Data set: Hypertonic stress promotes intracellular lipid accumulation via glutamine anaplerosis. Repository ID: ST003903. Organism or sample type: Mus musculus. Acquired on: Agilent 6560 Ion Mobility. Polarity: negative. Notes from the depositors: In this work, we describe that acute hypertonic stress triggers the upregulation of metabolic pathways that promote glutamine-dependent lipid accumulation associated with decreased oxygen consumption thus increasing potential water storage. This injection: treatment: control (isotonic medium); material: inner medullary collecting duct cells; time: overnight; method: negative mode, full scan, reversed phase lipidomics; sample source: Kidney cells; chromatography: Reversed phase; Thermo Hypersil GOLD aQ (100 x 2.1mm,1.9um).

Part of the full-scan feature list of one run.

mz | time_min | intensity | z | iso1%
214.996 | 18.63 | 1.1e4 | - | -
297.014 | 18.63 | 8.4e3 | - | -
361.008 | 18.65 | 1.7e4 | - | -
266.988 | 18.65 | 1.2e4 | - | -
219.003 | 18.65 | 1.1e4 | - | -
997.063 | 18.65 | 1.0e4 | - | -
212.998 | 18.65 | 9.8e3 | - | -
207.005 | 18.65 | 9.7e3 | - | -
485.017 | 18.67 | 1.5e4 | - | -
303.003 | 18.67 | 1.3e4 | - | -
793.046 | 18.68 | 1.3e4 | - | -
775.044 | 18.70 | 1.4e4 | - | -
969.061 | 18.70 | 1.1e4 | - | -
967.060 | 18.70 | 1.1e4 | - | -
265.009 | 18.70 | 1.0e4 | - | -
317.160 | 18.70 | 8.9e3 | - | -
299.149 | 18.70 | 7.7e3 | - | -
264.991 | 18.72 | 1.5e4 | - | -
251.002 | 18.72 | 1.2e4 | - | -
270.997 | 18.72 | 1.1e4 | - | -
267.005 | 18.72 | 1.1e4 | - | -
1073.067 | 18.72 | 1.0e4 | - | -
271.018 | 18.72 | 8.3e3 | - | -
257.139 | 18.72 | 7.8e3 | - | -
274.998 | 18.73 | 1.6e4 | - | -
273.015 | 18.73 | 1.3e4 | - | -
211.000 | 18.73 | 1.0e4 | - | -
283.017 | 18.73 | 8.9e3 | - | -
391.006 | 18.75 | 2.0e4 | - | -
359.002 | 18.75 | 1.8e4 | - | -
254.992 | 18.75 | 1.6e4 | - | -
619.030 | 18.75 | 1.6e4 | - | -
581.025 | 18.75 | 1.5e4 | - | -
877.054 | 18.75 | 1.2e4 | - | -
272.997 | 18.75 | 1.1e4 | - | -
1009.064 | 18.75 | 1.0e4 | - | -
807.047 | 18.77 | 1.4e4 | - | -
311.003 | 18.77 | 1.1e4 | - | -
242.990 | 18.78 | 1.6e4 | - | -
801.047 | 18.78 | 1.4e4 | - | -
257.175 | 18.78 | 9.2e3 | - | -
241.009 | 18.80 | 1.4e4 | - | -
457.016 | 18.80 | 1.4e4 | - | -
178.994 | 18.80 | 9.0e3 | - | -
773.044 | 18.81 | 1.4e4 | - | -
415.014 | 18.83 | 1.9e4 | - | -
285.000 | 18.83 | 1.5e4 | - | -
947.058 | 18.83 | 1.1e4 | - | -
844.607 | 18.83 | 8.0e3 | - | -
465.018 | 18.85 | 1.9e4 | - | -
729.040 | 18.85 | 1.5e4 | - | -
409.010 | 18.85 | 1.4e4 | - | -
603.031 | 18.85 | 1.3e4 | - | -
869.053 | 18.86 | 1.3e4 | - | -
251.001 | 18.86 | 1.2e4 | - | -
166.993 | 18.86 | 8.9e3 | - | -
1167.078 | 18.86 | 7.7e3 | - | -
254.988 | 18.88 | 1.6e4 | - | -
349.006 | 18.88 | 1.5e4 | - | -
266.999 | 18.88 | 1.4e4 | - | -
1027.065 | 18.88 | 1.0e4 | - | -
215.128 | 18.88 | 9.0e3 | - | -
238.995 | 18.88 | 8.4e3 | - | -
1151.076 | 18.88 | 7.8e3 | - | -
154.993 | 18.88 | 7.7e3 | - | -
883.054 | 18.90 | 1.3e4 | - | -
1169.078 | 18.90 | 8.0e3 | - | -
280.999 | 18.91 | 1.8e4 | - | -
575.028 | 18.91 | 1.6e4 | - | -
779.045 | 18.91 | 1.4e4 | - | -
745.779 | 18.91 | 7.6e3 | - | -
1041.067 | 18.93 | 1.0e4 | - | -
369.033 | 18.95 | 1.2e4 | - | -
1194.922 | 18.95 | 1.1e4 | - | -
263.002 | 18.96 | 1.3e4 | - | -
241.005 | 18.96 | 1.2e4 | - | -
233.003 | 18.96 | 1.1e4 | - | -
170.987 | 18.96 | 7.9e3 | - | -
527.023 | 18.98 | 1.6e4 | - | -
365.011 | 18.98 | 1.5e4 | - | -
833.050 | 18.98 | 1.2e4 | - | -
271.005 | 18.98 | 1.0e4 | - | -
683.037 | 19.00 | 1.5e4 | - | -
303.003 | 19.00 | 1.4e4 | - | -
260.996 | 19.00 | 1.0e4 | - | -
473.014 | 19.01 | 1.7e4 | - | -
299.000 | 19.01 | 1.6e4 | - | -
511.023 | 19.01 | 1.5e4 | - | -
475.019 | 19.01 | 1.5e4 | - | -
811.048 | 19.01 | 1.3e4 | - | -
667.036 | 19.01 | 1.3e4 | - | -
276.996 | 19.03 | 1.8e4 | - | -
519.023 | 19.03 | 1.8e4 | - | -
707.039 | 19.03 | 1.5e4 | - | -
709.038 | 19.03 | 1.4e4 | - | -
355.013 | 19.05 | 2.1e4 | - | -
651.033 | 19.05 | 1.4e4 | - | -
1425.978 | 19.05 | 7.6e3 | - | -
497.021 | 19.06 | 1.8e4 | - | -
615.031 | 19.06 | 1.5e4 | - | -
